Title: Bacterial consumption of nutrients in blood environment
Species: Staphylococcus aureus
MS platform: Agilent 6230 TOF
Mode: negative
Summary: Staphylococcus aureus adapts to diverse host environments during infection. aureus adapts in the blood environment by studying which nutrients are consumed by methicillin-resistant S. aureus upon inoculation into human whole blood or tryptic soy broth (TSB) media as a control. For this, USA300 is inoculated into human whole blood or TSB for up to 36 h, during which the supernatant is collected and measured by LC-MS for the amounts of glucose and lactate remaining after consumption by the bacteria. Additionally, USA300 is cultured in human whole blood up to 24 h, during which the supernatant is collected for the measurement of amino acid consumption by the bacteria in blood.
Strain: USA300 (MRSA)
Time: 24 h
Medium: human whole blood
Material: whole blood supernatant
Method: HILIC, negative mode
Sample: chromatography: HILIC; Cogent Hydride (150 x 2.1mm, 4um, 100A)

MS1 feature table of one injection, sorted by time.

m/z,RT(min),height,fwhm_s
516.834,18.51,6.2e3,70
290.932,18.53,1.0e4,61
524.827,18.53,7.7e3,96
534.868,18.53,6.7e3,6
160.974,18.54,8.7e3,71
462.845,18.56,8.0e3,6
590.799,18.56,6.3e3,21
90.141,18.59,1.4e4,6
196.942,18.59,1.3e4,22
360.891,18.59,7.8e3,46
116.956,18.59,6.7e3,17
506.868,18.61,1.0e4,146
318.933,18.61,1.0e4,41
338.900,18.63,7.4e3,52
443.901,18.63,6.8e3,7
315.925,18.63,6.2e3,191
211.954,18.64,1.1e4,32
522.830,18.64,9.1e3,121
446.876,18.64,7.3e3,25
448.858,18.64,5.9e3,17
281.006,18.66,1.4e4,236
308.923,18.66,7.5e3,8
175.964,18.68,7.6e3,19
436.874,18.68,7.1e3,19
460.866,18.69,6.8e3,22
222.952,18.69,6.0e3,9
362.886,18.71,1.8e4,35
290.998,18.71,8.3e3,24
462.849,18.71,8.2e3,51
530.825,18.73,6.0e3,9
212.951,18.74,1.2e4,14
440.873,18.76,8.0e3,16
195.936,18.78,8.4e3,13
252.932,18.79,6.9e3,16
90.139,18.83,1.4e4,9
111.873,18.83,1.2e4,13
306.927,18.83,7.6e3,40
424.886,18.83,6.9e3,26
236.948,18.84,7.9e3,50
206.961,18.84,7.8e3,44
466.877,18.84,7.2e3,17
552.852,18.84,6.1e3,10
1022.562,18.86,8.3e3,13
462.843,18.86,7.5e3,15
466.869,18.86,7.0e3,8
468.867,18.86,6.2e3,34
290.934,18.91,1.0e4,10
198.964,18.91,7.8e3,57
454.865,18.93,8.5e3,42
474.879,18.93,8.5e3,6
398.903,18.93,8.2e3,342
273.951,18.94,2.0e4,268
290.931,18.94,1.1e4,19
234.919,18.94,9.1e3,212
460.859,18.94,6.3e3,8
498.842,18.94,6.2e3,8
1021.605,18.96,1.1e4,7
284.946,18.98,8.7e3,13
452.857,18.98,8.3e3,63
544.838,18.98,6.3e3,27
464.845,18.99,7.0e3,174
175.965,18.99,6.9e3,40
434.870,18.99,6.1e3,124
258.919,19.01,9.2e3,21
360.886,19.03,9.1e3,9
534.865,19.03,7.7e3,9
289.940,19.04,1.0e4,76
582.846,19.04,8.7e3,66
460.865,19.04,7.3e3,15
424.891,19.04,6.9e3,14
512.823,19.04,6.0e3,46
438.878,19.06,1.1e4,12
354.919,19.06,9.0e3,27
195.939,19.06,8.9e3,31
344.987,19.06,6.3e3,34
486.862,19.08,8.1e3,6
116.952,19.08,8.0e3,21
436.877,19.08,7.4e3,25
528.839,19.08,7.1e3,57
470.876,19.11,8.6e3,7
500.851,19.11,6.9e3,11
448.862,19.11,6.2e3,55
346.907,19.16,1.5e4,74
532.836,19.16,7.3e3,49
352.917,19.18,9.4e3,103
335.929,19.18,8.7e3,67
656.881,19.18,8.1e3,150
195.937,19.19,9.7e3,33
444.887,19.19,8.5e3,11
155.008,19.21,2.3e4,6
315.925,19.21,6.3e3,44
1038.003,19.23,8.8e3,18
306.926,19.23,7.6e3,66
440.877,19.24,8.8e3,42
214.025,19.24,7.6e3,308
484.866,19.24,6.0e3,16
90.135,19.26,1.4e4,40
212.955,19.26,1.4e4,31
522.828,19.26,8.4e3,24
290.936,19.28,9.4e3,6
354.917,19.29,8.2e3,9
506.867,19.31,9.5e3,20
308.925,19.31,9.3e3,154
360.891,19.31,7.6e3,30
356.912,19.33,1.2e4,287
322.921,19.33,7.7e3,48
318.932,19.36,1.0e4,62
446.871,19.38,8.3e3,41
582.840,19.38,7.2e3,10
413.910,19.38,6.5e3,46
522.824,19.39,8.9e3,18
234.919,19.41,8.1e3,19
486.869,19.43,9.5e3,98
444.880,19.43,8.2e3,7
424.886,19.43,7.6e3,47
544.835,19.43,6.7e3,15
500.853,19.43,6.5e3,60
452.858,19.44,8.6e3,61
116.956,19.44,7.4e3,24
358.911,19.44,7.2e3,16
644.836,19.44,6.3e3,31
217.020,19.44,6.1e3,32
436.871,19.46,7.0e3,9
268.969,19.46,6.5e3,16
468.865,19.46,6.1e3,14
484.871,19.48,7.1e3,24
217.018,19.49,8.5e3,213
111.863,19.51,1.1e4,10
205.962,19.51,8.2e3,49
530.830,19.51,8.2e3,76
294.901,19.53,1.0e4,54
250.961,19.53,9.7e3,87
137.006,19.53,6.8e3,60
276.923,19.54,8.4e3,121
505.881,19.54,8.0e3,156
420.862,19.54,6.6e3,7
344.990,19.54,6.3e3,29
211.957,19.56,1.0e4,12
444.885,19.56,9.3e3,38
116.952,19.56,6.7e3,12
222.951,19.56,6.5e3,28
468.874,19.56,6.2e3,10
155.005,19.58,2.5e4,56
198.964,19.58,7.6e3,62
173.956,19.58,6.1e3,109
290.932,19.59,1.0e4,37
322.922,19.61,7.6e3,44
476.854,19.61,6.3e3,78
628.826,19.64,5.9e3,16
236.948,19.66,8.0e3,59
582.843,19.68,7.7e3,14
205.960,19.69,7.4e3,8
289.941,19.71,8.8e3,11
129.976,19.71,6.1e3,130
454.864,19.73,8.4e3,17
137.007,19.73,6.7e3,74
600.806,19.73,6.0e3,77
212.955,19.74,1.5e4,39
522.830,19.76,8.4e3,9
498.843,19.76,6.1e3,17
258.921,19.78,9.2e3,50
284.946,19.78,8.3e3,12
252.926,19.78,7.8e3,17
268.969,19.78,6.9e3,14
522.825,19.79,9.5e3,12
1038.000,19.79,9.2e3,38
628.836,19.79,6.0e3,5
211.956,19.81,1.0e4,11
506.870,19.81,9.6e3,22
532.831,19.83,7.3e3,10
360.888,19.86,8.0e3,9
1035.810,19.88,8.5e3,10
344.911,19.88,6.4e3,11
143.984,19.88,6.0e3,253
284.941,19.89,8.9e3,9
116.956,19.89,7.9e3,30
446.875,19.89,7.7e3,26
568.851,19.89,6.4e3,16
1021.629,19.93,1.2e4,9
318.933,19.93,1.1e4,30
209.953,19.94,1.8e4,7
90.137,19.94,1.5e4,19
222.952,19.94,7.1e3,29
498.840,19.94,6.6e3,16
336.920,19.96,6.8e3,38
250.961,19.98,9.9e3,49
505.882,19.98,7.5e3,35
532.838,19.98,7.4e3,35
175.964,19.98,7.0e3,34
268.972,19.98,7.0e3,14
454.867,19.99,7.7e3,8
582.847,20.01,8.3e3,23
500.852,20.03,7.4e3,48
360.888,20.04,8.2e3,6
354.922,20.06,9.6e3,14
289.942,20.08,9.4e3,7
205.960,20.09,8.8e3,30
460.865,20.09,7.4e3,25
522.829,20.11,9.2e3,86
544.830,20.11,6.3e3,17
234.919,20.13,9.9e3,160
474.885,20.16,1.1e4,199
116.952,20.16,7.4e3,7
306.924,20.16,7.0e3,29
312.906,20.18,9.0e3,168
360.893,20.19,7.7e3,25
468.867,20.19,6.6e3,41
358.904,20.19,6.5e3,20
111.861,20.21,1.2e4,7
628.832,20.21,6.3e3,19
424.888,20.23,7.4e3,41
206.960,20.26,6.9e3,84
468.873,20.26,5.9e3,12
534.859,20.28,8.5e3,99
454.861,20.28,7.8e3,21
206.963,20.28,6.8e3,11
175.963,20.28,6.5e3,12
590.804,20.28,6.1e3,181
486.869,20.29,1.0e4,83
582.833,20.29,7.9e3,6
474.880,20.31,8.7e3,7
524.823,20.31,6.1e3,18
440.876,20.33,1.0e4,121
160.973,20.34,9.8e3,249
318.935,20.36,9.9e3,8
354.922,20.36,9.4e3,12
294.946,20.36,8.2e3,201
236.945,20.36,7.5e3,11
336.922,20.38,7.1e3,37
592.803,20.38,6.4e3,27
290.933,20.41,1.2e4,17
582.847,20.41,8.2e3,49
315.925,20.41,6.2e3,59
128.976,20.43,1.4e4,11
1038.005,20.43,8.9e3,46
211.957,20.44,1.1e4,12
462.846,20.44,9.5e3,165
468.867,20.44,6.6e3,46
128.973,20.46,1.5e4,84
456.887,20.46,1.0e4,233
354.915,20.46,8.6e3,8
436.882,20.46,8.4e3,11
530.828,20.46,8.0e3,38
1021.651,20.48,1.1e4,7
290.998,20.48,8.9e3,121
200.938,20.49,6.6e3,40
195.938,20.51,1.0e4,58
294.902,20.51,1.0e4,56
338.902,20.51,7.0e3,8
628.834,20.51,6.3e3,20
322.922,20.54,6.7e3,27
568.850,20.54,6.1e3,15
484.871,20.56,7.4e3,121
460.863,20.58,7.8e3,117
532.841,20.59,7.2e3,12
252.923,20.59,7.1e3,8
443.897,20.59,6.5e3,162
424.885,20.63,7.2e3,44
111.863,20.64,1.2e4,14
1021.632,20.64,1.2e4,9
1035.791,20.64,7.1e3,7
360.890,20.64,7.0e3,14
155.005,20.66,2.5e4,191
505.880,20.66,7.2e3,24
391.906,20.68,6.0e3,88
258.921,20.69,9.7e3,48
454.867,20.69,9.7e3,25
284.944,20.69,9.0e3,9
290.932,20.71,1.0e4,14
358.908,20.71,6.7e3,26
222.953,20.73,6.2e3,21
346.908,20.74,1.4e4,120
318.936,20.76,1.1e4,14
250.961,20.76,9.5e3,21
90.138,20.78,1.3e4,9
177.945,20.78,7.8e3,306
358.903,20.78,6.8e3,19
344.913,20.78,5.9e3,60
211.953,20.79,1.1e4,19
290.935,20.79,1.0e4,22
352.911,20.79,7.7e3,9
221.956,20.81,9.8e3,303
306.925,20.81,7.4e3,44
514.842,20.81,6.0e3,14
420.862,20.81,6.0e3,8
190.933,20.83,6.0e3,11
258.922,20.84,8.4e3,11
407.901,20.84,6.4e3,187
534.866,20.86,8.0e3,9
532.837,20.86,7.9e3,64
294.899,20.88,9.1e3,10
1022.558,20.88,8.4e3,15
211.956,20.89,1.0e4,10
289.941,20.89,9.1e3,22
564.813,20.89,6.1e3,8
128.975,20.93,1.5e4,116
1021.638,20.93,1.1e4,6
205.961,20.93,7.9e3,156
360.887,20.93,7.4e3,17
548.838,20.93,6.3e3,35
111.870,20.94,1.1e4,7
290.931,20.94,1.1e4,34
335.930,20.94,1.0e4,108
446.875,20.94,7.9e3,41
336.926,20.94,7.5e3,25
354.916,20.96,8.5e3,12
322.922,20.96,7.5e3,25
452.861,20.96,7.2e3,38
196.940,20.99,1.2e4,9
456.880,20.99,8.6e3,8
500.854,20.99,7.2e3,157
294.901,21.03,1.0e4,10
530.833,21.03,6.7e3,18
590.804,21.03,6.3e3,41
454.864,21.04,8.9e3,50
1021.634,21.06,1.2e4,12
534.864,21.06,8.1e3,6
268.901,21.06,6.3e3,10
420.860,21.08,6.5e3,21
312.905,21.09,9.4e3,39
344.915,21.09,6.1e3,25
222.952,21.09,6.0e3,13
582.843,21.11,8.2e3,48
206.960,21.11,7.8e3,66
211.952,21.13,9.5e3,20
534.854,21.13,7.1e3,10
252.929,21.14,7.3e3,21
116.952,21.14,6.9e3,17
448.861,21.14,6.5e3,103
380.895,21.14,5.9e3,73
196.942,21.16,1.4e4,108
315.925,21.16,5.9e3,62
1038.008,21.18,9.4e3,15
524.825,21.18,7.5e3,61
336.923,21.18,6.8e3,12
466.870,21.19,8.2e3,63
258.923,21.19,8.1e3,17
205.963,21.21,6.8e3,10
508.846,21.21,6.0e3,51
534.861,21.23,7.9e3,30
217.022,21.23,6.8e3,10
289.935,21.24,9.0e3,12
175.964,21.24,7.1e3,9
252.932,21.24,7.0e3,8
352.917,21.26,1.0e4,35
258.920,21.26,9.0e3,26
306.927,21.26,6.8e3,9
268.972,21.26,6.8e3,8
434.870,21.26,6.4e3,90
443.899,21.28,6.5e3,16
505.884,21.29,7.3e3,29
200.936,21.29,6.7e3,10
318.933,21.31,1.2e4,112
299.934,21.31,7.1e3,204
360.895,21.33,7.7e3,11
252.925,21.33,6.3e3,8
468.869,21.33,5.9e3,10
424.887,21.34,7.0e3,20
289.941,21.36,1.0e4,9
551.865,21.36,6.0e3,47
236.950,21.38,7.3e3,9
656.881,21.38,6.4e3,11
175.964,21.39,7.1e3,19
644.836,21.39,6.1e3,24
308.924,21.41,9.4e3,94
217.018,21.41,7.8e3,15
148.951,21.43,9.7e3,97
506.867,21.43,9.7e3,61
358.910,21.43,7.9e3,12
336.922,21.44,7.3e3,7
444.883,21.46,8.3e3,13
413.908,21.46,6.5e3,116
209.933,21.48,2.2e4,221
500.848,21.48,6.8e3,9
200.938,21.48,5.9e3,14
128.973,21.49,1.4e4,18
111.868,21.49,1.2e4,25
198.966,21.49,6.4e3,9
420.862,21.49,5.9e3,10
196.941,21.51,1.3e4,19
414.889,21.53,9.3e3,94
290.929,21.53,8.7e3,6
116.952,21.53,8.1e3,7
252.933,21.53,7.8e3,9
306.926,21.53,7.1e3,8
544.830,21.53,5.9e3,19
398.904,21.54,8.3e3,88
335.929,21.58,9.2e3,12
306.923,21.58,7.7e3,10
628.833,21.58,6.3e3,10
222.952,21.58,6.2e3,12
528.843,21.58,6.0e3,14
90.136,21.59,1.4e4,16
284.942,21.59,9.7e3,17
454.862,21.59,8.3e3,8
322.924,21.59,7.0e3,24
338.901,21.59,6.0e3,9
111.863,21.61,1.2e4,5
344.989,21.61,6.2e3,80
960.006,21.61,6.0e3,9
